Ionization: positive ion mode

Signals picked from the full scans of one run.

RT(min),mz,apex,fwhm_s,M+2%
2.02,273.955,1.2e4,4,-
2.02,350.831,8.9e3,1,-
2.02,231.906,8.5e3,9,-
2.02,216.952,3.3e3,4,-
2.02,255.945,1.1e4,4,-
2.02,420.190,8.1e3,2,-
2.02,398.207,5.2e3,3,-
2.02,241.979,3.4e3,5,-
2.03,302.122,1.2e4,3,-
2.03,262.130,1.2e4,2,-
2.03,403.715,9.5e3,2,-
2.03,342.061,9.3e3,2,-
2.03,630.346,7.2e3,2,-
2.03,329.672,4.3e3,2,-
2.03,344.058,3.9e3,3,-
2.03,446.696,3.3e3,2,-
2.04,430.228,1.4e4,2,-
2.04,334.650,1.0e4,2,-
2.04,297.802,5.1e3,2,-
2.04,201.122,4.5e3,2,-
2.04,407.687,8.3e3,2,-
2.04,452.715,5.0e3,2,-
2.04,517.260,4.2e3,3,-
2.04,220.023,3.5e3,2,-
2.05,392.094,1.0e4,2,-
2.05,430.042,6.3e3,2,-
2.05,414.076,5.6e3,2,-
2.05,320.019,4.5e3,2,-
2.05,135.029,4.2e3,2,-
2.05,338.028,3.5e3,2,-
2.05,272.933,5.7e3,7,-
2.05,472.239,4.1e3,1,-
2.05,390.177,3.3e3,3,-
2.06,218.151,5.8e3,3,-
2.06,276.177,7.9e3,2,-
2.06,331.179,5.7e3,2,-
2.06,169.045,4.6e3,121,-
2.07,358.695,1.9e4,2,-
2.07,295.126,7.7e3,2,-
2.07,447.240,7.2e3,2,-
